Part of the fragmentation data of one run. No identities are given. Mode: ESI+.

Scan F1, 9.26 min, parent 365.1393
243.101 10 / 365.138 100

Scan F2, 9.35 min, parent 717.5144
115.076 23 / 157.105 7 / 175.136 5 / 387.239 6 / 389.252 7 / 447.298 7 / 503.325 6 / 621.422 6 / 690.981 5 / 713.477 10 / 713.985 100 / 714.486 79 / 714.988 31 / 715.490 8

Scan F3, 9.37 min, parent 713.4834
87.046 3 / 115.076 3 / 117.091 2 / 157.123 2 / 203.128 2 / 337.108 2 / 389.259 2 / 447.298 2 / 505.336 2 / 563.386 3 / 621.423 2 / 690.479 3 / 690.981 3 / 713.482 100

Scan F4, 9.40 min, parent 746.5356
117.092 95 / 157.105 47 / 157.122 34 / 175.134 100 / 186.126 41 / 233.175 47 / 331.214 39 / 389.255 93 / 447.297 94 / 505.337 70 / 563.381 72 / 621.422 69 / 679.464 55 / 737.510 36

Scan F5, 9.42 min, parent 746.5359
115.076 30 / 117.092 96 / 157.106 40 / 157.122 32 / 175.134 79 / 186.125 29 / 233.176 41 / 389.254 75 / 447.297 100 / 505.338 70 / 563.382 62 / 621.423 58 / 679.465 38 / 737.507 35

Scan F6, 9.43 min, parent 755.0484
117.092 95 / 157.105 47 / 175.133 79 / 186.126 60 / 215.148 37 / 233.178 53 / 331.211 41 / 389.254 84 / 447.296 100 / 505.341 96 / 563.382 84 / 621.423 77 / 679.467 67 / 737.509 46

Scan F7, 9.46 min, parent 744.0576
115.076 68 / 117.092 100 / 157.105 34 / 157.122 28 / 175.133 67 / 186.126 28 / 233.176 33 / 331.214 28 / 389.253 67 / 447.297 85 / 505.340 78 / 563.383 62 / 621.422 53 / 679.466 46

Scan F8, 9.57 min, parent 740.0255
87.045 100 / 99.080 42 / 117.091 76 / 157.123 35 / 175.134 32 / 184.074 37 / 337.101 33 / 475.288 33 / 563.385 38 / 621.421 37 / 679.468 54 / 719.493 60 / 720.008 32 / 737.518 71

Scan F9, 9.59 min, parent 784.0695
117.092 78 / 157.106 33 / 175.135 73 / 186.126 56 / 215.148 36 / 233.176 56 / 389.254 78 / 447.296 100 / 505.336 99 / 563.380 87 / 621.423 83 / 679.467 46 / 680.470 33 / 737.508 57

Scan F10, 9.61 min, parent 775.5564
115.076 33 / 117.092 100 / 157.123 35 / 175.134 70 / 186.125 35 / 233.176 40 / 331.211 30 / 389.253 69 / 447.296 89 / 505.339 72 / 563.380 63 / 621.425 52 / 679.466 49 / 737.506 41

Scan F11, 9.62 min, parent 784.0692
117.092 96 / 157.105 38 / 157.123 42 / 175.134 84 / 186.125 53 / 233.176 44 / 313.202 29 / 389.253 73 / 447.295 94 / 505.338 100 / 563.382 68 / 621.425 69 / 679.469 63 / 737.508 47

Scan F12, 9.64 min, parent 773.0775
115.076 44 / 117.092 100 / 157.105 31 / 157.122 32 / 175.134 75 / 233.176 50 / 331.213 28 / 389.254 79 / 447.296 94 / 505.339 78 / 563.380 69 / 621.421 64 / 679.465 58 / 737.508 46

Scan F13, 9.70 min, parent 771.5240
115.077 24 / 117.092 26 / 157.123 14 / 175.133 16 / 233.175 11 / 387.240 9 / 389.252 17 / 447.296 21 / 505.339 17 / 563.380 15 / 621.425 18 / 679.462 13 / 737.507 9 / 771.523 100

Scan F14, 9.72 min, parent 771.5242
87.045 8 / 99.081 8 / 115.076 11 / 117.091 11 / 157.123 9 / 175.134 10 / 389.254 11 / 445.281 6 / 447.296 12 / 505.336 9 / 563.382 11 / 621.424 9 / 679.463 7 / 771.522 100

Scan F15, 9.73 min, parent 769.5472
87.046 96 / 99.081 35 / 115.075 100 / 117.091 91 / 157.123 80 / 175.135 60 / 200.127 33 / 417.247 38 / 445.277 31 / 475.293 38 / 503.329 34 / 505.343 33 / 563.380 46 / 748.526 46

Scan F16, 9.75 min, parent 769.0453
87.047 93 / 115.077 60 / 117.093 59 / 157.124 46 / 175.134 100 / 184.075 50 / 203.125 50 / 206.141 46 / 233.174 69 / 417.248 66 / 505.336 64 / 591.378 43 / 679.465 47 / 737.511 71

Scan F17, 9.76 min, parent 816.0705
117.092 4 / 157.105 3 / 175.134 4 / 244.170 2 / 389.254 4 / 447.296 3 / 505.337 5 / 563.379 4 / 621.421 4 / 679.464 4 / 737.510 4 / 795.549 2 / 814.568 4 / 816.071 100

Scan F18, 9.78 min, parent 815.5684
117.092 4 / 157.104 3 / 175.134 4 / 186.126 4 / 389.254 5 / 447.295 6 / 505.337 5 / 563.380 4 / 621.425 5 / 679.467 4 / 680.469 2 / 737.508 2 / 795.552 2 / 815.569 100

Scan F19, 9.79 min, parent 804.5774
117.092 100 / 157.105 32 / 157.121 32 / 175.134 73 / 186.125 41 / 233.176 51 / 389.252 76 / 447.296 67 / 505.338 64 / 563.382 57 / 621.421 68 / 679.466 57 / 737.506 37 / 795.548 32

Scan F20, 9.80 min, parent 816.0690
117.092 3 / 175.133 3 / 186.125 3 / 233.176 2 / 389.253 4 / 447.297 5 / 505.336 4 / 563.380 4 / 621.421 4 / 679.465 3 / 737.510 3 / 795.549 2 / 814.559 8 / 816.070 100

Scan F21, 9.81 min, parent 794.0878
87.045 32 / 99.081 38 / 108.086 85 / 115.076 51 / 117.091 100 / 137.107 36 / 157.123 47 / 166.128 13 / 175.134 87 / 233.176 45 / 291.219 13 / 309.228 14 / 367.270 10 / 425.311 9

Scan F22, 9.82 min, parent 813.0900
99.082 46 / 117.091 90 / 157.105 64 / 157.122 51 / 175.133 78 / 186.125 77 / 233.177 49 / 389.253 88 / 447.298 94 / 505.339 100 / 563.380 93 / 621.423 83 / 679.467 88 / 737.508 69

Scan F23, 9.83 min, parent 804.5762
115.076 43 / 117.092 100 / 157.105 39 / 157.122 39 / 175.134 77 / 186.125 34 / 233.177 49 / 389.253 75 / 447.296 88 / 505.339 70 / 563.381 60 / 621.424 56 / 679.465 48 / 737.508 42

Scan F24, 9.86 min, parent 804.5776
115.076 47 / 117.092 100 / 157.105 35 / 157.123 45 / 175.134 88 / 186.125 39 / 233.176 49 / 389.254 78 / 447.296 88 / 505.338 88 / 563.380 81 / 621.423 72 / 679.467 53 / 737.508 46

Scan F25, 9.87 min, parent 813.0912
115.076 43 / 117.092 72 / 157.123 58 / 175.133 75 / 186.125 67 / 233.175 50 / 389.252 90 / 447.296 98 / 505.337 100 / 563.382 84 / 621.422 88 / 679.467 75 / 737.506 56 / 795.547 58

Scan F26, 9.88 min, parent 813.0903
115.077 37 / 117.091 98 / 175.134 74 / 186.124 61 / 233.174 41 / 389.253 78 / 447.295 97 / 505.338 100 / 563.379 84 / 621.421 86 / 679.463 72 / 680.470 40 / 737.508 62 / 795.550 44

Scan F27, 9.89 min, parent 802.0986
115.076 33 / 117.092 41 / 157.105 17 / 157.122 18 / 175.133 29 / 233.175 21 / 389.253 32 / 447.297 41 / 505.336 32 / 563.382 33 / 621.423 31 / 679.466 23 / 737.506 17 / 800.545 100

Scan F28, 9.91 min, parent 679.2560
337.107 47 / 338.109 10 / 365.138 100 / 366.142 23 / 367.144 4

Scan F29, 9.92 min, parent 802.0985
115.076 13 / 117.092 21 / 157.122 9 / 175.134 12 / 233.175 10 / 389.255 17 / 447.297 17 / 505.338 16 / 563.383 16 / 621.420 10 / 679.465 10 / 737.507 11 / 795.545 9 / 800.544 100

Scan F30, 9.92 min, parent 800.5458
115.076 10 / 117.092 18 / 157.123 10 / 175.134 15 / 233.176 9 / 331.212 7 / 389.254 11 / 447.295 12 / 505.339 13 / 563.380 12 / 621.417 11 / 679.464 9 / 737.509 8 / 800.544 100

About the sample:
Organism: Homo sapiens
MS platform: maXis
Study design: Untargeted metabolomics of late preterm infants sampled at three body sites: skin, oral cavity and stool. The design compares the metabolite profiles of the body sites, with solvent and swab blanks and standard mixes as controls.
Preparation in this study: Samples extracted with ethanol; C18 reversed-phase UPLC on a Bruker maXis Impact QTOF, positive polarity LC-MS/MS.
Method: C18 RP-UPLC maXis Impact positive mode
Material: feces
Clinical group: healthy late preterm infant
Keywords: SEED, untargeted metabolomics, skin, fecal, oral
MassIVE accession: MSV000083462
